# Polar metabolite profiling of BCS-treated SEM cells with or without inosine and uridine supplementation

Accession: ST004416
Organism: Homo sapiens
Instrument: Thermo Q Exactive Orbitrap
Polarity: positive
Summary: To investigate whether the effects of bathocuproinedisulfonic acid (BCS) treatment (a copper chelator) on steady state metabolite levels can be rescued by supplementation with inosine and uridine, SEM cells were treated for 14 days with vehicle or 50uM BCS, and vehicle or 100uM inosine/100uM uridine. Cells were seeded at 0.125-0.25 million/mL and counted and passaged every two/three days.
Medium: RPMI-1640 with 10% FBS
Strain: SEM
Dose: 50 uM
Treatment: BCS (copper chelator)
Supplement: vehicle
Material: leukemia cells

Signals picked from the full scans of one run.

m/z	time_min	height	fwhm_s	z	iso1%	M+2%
321.092	10.21	5.9e5	6	-	-	-
184.082	10.21	2.1e5	22	-	-	-
200.040	10.21	1.5e5	22	-	-	-
345.081	10.21	1.3e5	30	-	-	-
218.047	10.21	1.1e5	15	-	-	-
242.175	10.21	9.8e4	82	-	-	-
152.071	10.21	6.1e4	8	-	-	-
348.070	10.23	5.1e5	38	-	-	-
231.050	10.23	1.6e5	21	-	-	-
381.094	10.23	9.2e4	8	-	-	-
280.066	10.23	7.8e4	8	-	-	-
128.107	10.23	7.1e4	26	-	-	-
169.086	10.23	6.7e4	122	-	-	-
102.128	10.25	6.6e5	145	-	-	-
364.066	10.25	5.3e5	17	-	-	-
165.051	10.25	1.6e5	31	-	-	-
386.049	10.25	8.5e4	12	-	-	-
570.457	10.25	8.4e4	63	-	-	-
525.029	10.25	7.0e4	14	-	-	-
393.290	10.25	6.2e4	7	-	-	-
158.118	10.25	5.4e4	8	-	-	-
328.087	10.27	1.4e5	30	-	-	-
152.057	10.27	1.1e5	22	-	-	-
363.071	10.27	9.5e4	15	-	-	-
155.045	10.27	9.5e4	33	-	-	-
134.038	10.29	2.8e5	5	-	-	-
589.010	10.29	1.7e5	22	-	-	-
137.065	10.29	1.4e5	24	-	-	-
507.964	10.29	1.3e5	17	-	-	-
403.118	10.29	9.6e4	8	-	-	-
212.085	10.29	8.8e4	48	-	-	-
175.148	10.29	7.5e4	6	-	-	-
237.196	10.29	7.4e4	21	-	-	-
349.074	10.29	6.4e4	15	-	-	-
303.047	10.31	4.9e5	21	-	-	-
546.999	10.31	1.8e5	24	-	-	-
135.042	10.31	1.5e5	16	-	-	-
399.105	10.31	1.2e5	21	-	-	-
129.066	10.31	9.8e4	36	-	-	-
153.091	10.31	8.5e4	23	-	-	-
191.143	10.31	8.1e4	17	-	-	-
548.504	10.31	8.0e4	35	-	-	-
725.041	10.31	7.8e4	8	-	-	-
195.977	10.31	6.4e4	7	-	-	-
134.050	10.33	3.7e5	13	-	-	-
551.954	10.33	1.7e5	22	-	-	-
508.042	10.33	1.2e5	20	-	-	-
130.123	10.33	9.5e4	91	-	-	-
240.059	10.33	9.1e4	17	-	-	-
236.057	10.33	8.7e4	13	-	-	-
419.113	10.33	8.4e4	16	-	-	-
216.196	10.33	7.1e4	12	-	-	-
269.211	10.33	6.7e4	19	-	-	-
381.082	10.35	8.5e5	23	-	-	-
706.014	10.35	8.0e5	14	1	32	20
178.048	10.35	4.1e5	16	-	-	-
157.061	10.35	2.9e5	16	-	-	-
70.029	10.35	1.7e5	16	-	-	-
175.071	10.35	1.4e5	16	-	-	-
321.058	10.35	8.4e4	8	-	-	-
333.058	10.35	6.9e4	10	-	-	-
180.175	10.35	6.0e4	9	-	-	-
200.067	10.37	2.3e5	15	-	-	-
422.337	10.37	1.2e5	29	-	-	-
506.257	10.37	1.0e5	20	-	-	-
567.969	10.37	9.5e4	23	-	-	-
189.196	10.37	8.0e4	67	-	-	-
358.367	10.37	7.8e4	87	-	-	-
343.040	10.37	6.7e4	7	-	-	-
388.254	10.37	6.4e4	15	-	-	-
424.363	10.37	6.2e4	13	-	-	-
87.055	10.39	1.1e5	19	-	-	-
350.326	10.39	8.4e4	59	-	-	-
384.295	10.39	7.7e4	19	-	-	-
160.037	10.39	7.1e4	10	-	-	-
81.045	10.39	7.0e4	150	-	-	-
221.014	10.39	6.9e4	7	-	-	-
135.102	10.39	6.2e4	5	-	-	-
274.274	10.39	5.7e4	15	-	-	-
134.049	10.40	6.4e5	12	-	-	-
215.006	10.40	4.0e5	20	-	-	-
375.075	10.40	3.8e5	14	-	-	-
177.059	10.40	3.6e5	15	-	-	-
134.051	10.40	3.3e5	8	-	-	-
243.026	10.40	1.7e5	15	-	-	-
177.061	10.40	1.5e5	10	-	-	-
449.337	10.40	8.2e4	225	-	-	-
126.055	10.40	7.4e4	9	-	-	-
160.097	10.40	6.8e4	19	-	-	-
88.112	10.42	2.6e5	110	-	-	-
134.004	10.42	1.4e5	6	-	-	-
514.385	10.42	1.3e5	17	-	-	-
166.086	10.42	7.9e4	106	-	-	-
438.220	10.42	7.8e4	14	-	-	-
400.305	10.42	7.8e4	100	-	-	-
251.047	10.42	7.8e4	61	-	-	-
203.062	10.42	7.8e4	21	-	-	-
518.257	10.42	7.4e4	82	-	-	-
159.157	10.42	5.0e4	12	-	-	-
156.026	10.44	3.1e5	20	-	-	-
